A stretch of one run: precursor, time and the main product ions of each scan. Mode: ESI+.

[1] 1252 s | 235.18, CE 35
85.96 100
86.99 6
194.93 2
224.58 2

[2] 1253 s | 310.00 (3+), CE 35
201.95 13
203.90 22
243.92 19
245.03 13
246.00 65
247.00 19
267.84 59
280.95 10
281.92 100
282.99 11

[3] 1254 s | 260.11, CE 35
97.95 100
98.94 6
139.92 3
242.04 32
243.01 5

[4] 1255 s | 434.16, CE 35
258.95 2
269.01 3
287.05 100
288.01 13
301.06 4
304.90 2
322.09 2
415.08 2
416.01 6
417.04 2

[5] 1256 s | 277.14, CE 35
97.97 100
98.91 5
234.84 4
235.86 3
236.86 8
255.92 3
256.45 38
257.00 7
260.00 77
261.01 8

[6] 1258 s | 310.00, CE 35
201.88 16
203.87 24
243.96 39
244.99 23
245.92 81
246.87 15
267.83 76
280.86 11
281.86 100
282.91 18

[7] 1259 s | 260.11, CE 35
97.92 100
98.91 6
139.92 2
242.00 35
242.99 5

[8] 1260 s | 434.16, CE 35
259.01 2
269.00 3
287.00 100
288.00 16
301.08 2
304.90 3
345.05 2
386.93 2
415.96 7
417.08 2

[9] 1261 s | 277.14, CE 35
97.91 100
98.83 2
99.00 2
162.88 2
179.93 2
234.79 4
236.91 7
256.54 5
260.01 84
261.08 6

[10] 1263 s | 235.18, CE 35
85.97 100
86.93 5
193.82 1
194.97 1

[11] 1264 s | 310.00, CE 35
201.83 17
203.87 23
243.90 37
244.96 25
245.95 65
246.91 18
267.82 76
280.92 14
281.90 100
282.96 12

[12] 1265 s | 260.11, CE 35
97.90 100
98.89 5
139.90 3
218.98 1
219.91 1
238.29 3
238.91 1
239.45 1
242.01 35
243.00 5

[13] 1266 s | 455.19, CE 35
162.90 9
279.06 5
320.77 47
321.89 5
338.79 67
339.75 4
420.04 21
421.00 36
438.04 100
439.04 10

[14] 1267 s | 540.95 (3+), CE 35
491.25 21
497.51 5
499.84 9
509.49 10
525.46 8
525.65 7
736.32 100
736.72 84
737.24 28
737.66 11

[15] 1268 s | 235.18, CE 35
85.98 100
86.95 7
194.81 1

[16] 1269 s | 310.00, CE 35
201.91 11
203.92 20
209.00 10
243.91 23
245.00 19
245.93 55
246.97 19
267.86 53
280.98 13
281.92 100

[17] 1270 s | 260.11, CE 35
97.91 100
98.95 5
139.99 3
238.36 2
241.99 37
242.96 5

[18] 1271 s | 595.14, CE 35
286.93 48
291.01 69
304.99 29
316.94 29
424.97 66
426.00 15
426.97 25
442.97 100
443.75 14
443.95 17

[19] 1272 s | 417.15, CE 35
146.95 4
148.02 4
149.00 4
149.94 4
164.99 23
166.01 4
237.07 92
238.04 11
255.00 100
256.02 9

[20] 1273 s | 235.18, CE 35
85.92 100
86.91 5
179.01 1
193.73 1

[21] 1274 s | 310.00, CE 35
201.84 13
203.92 20
244.00 34
244.97 17
246.00 68
246.95 18
267.86 51
280.91 15
281.90 100
282.91 12

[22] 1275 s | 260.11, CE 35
97.92 100
98.93 5
139.99 3
242.04 41
243.04 6

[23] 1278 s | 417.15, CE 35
146.89 6
147.89 4
148.97 6
164.99 26
236.99 98
238.02 16
255.02 100
256.00 11
369.91 12
398.91 5

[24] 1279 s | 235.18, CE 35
85.95 100
86.96 5
194.83 1

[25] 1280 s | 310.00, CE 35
176.87 12
201.83 14
203.83 21
243.97 42
244.99 23
245.96 85
246.95 22
267.90 66
280.90 14
281.83 100

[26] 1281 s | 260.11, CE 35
97.94 100
98.90 5
139.99 2
217.82 1
242.02 35
243.03 6

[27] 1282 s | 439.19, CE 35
260.00 38
317.06 4
356.82 9
392.93 100
393.92 13
420.42 3
421.29 30
421.67 27
421.91 22
422.08 21

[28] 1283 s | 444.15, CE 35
279.12 9
282.02 100
283.00 14
347.12 44
347.98 12
360.89 8
396.83 83
397.89 13
427.04 12
428.96 8

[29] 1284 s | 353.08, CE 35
184.95 100
190.88 45
273.49 20
311.14 33
312.01 24
312.61 22
328.87 22
335.02 36
341.97 23
342.75 19

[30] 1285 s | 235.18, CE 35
86.03 100
86.96 6
194.79 2

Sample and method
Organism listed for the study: Lotus japonicus
Instrument: LTQ-FT (Thermo Fisher Scientific)
Run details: organism: Lotus japonicus; tissue: stem; ecotype: B-129
Data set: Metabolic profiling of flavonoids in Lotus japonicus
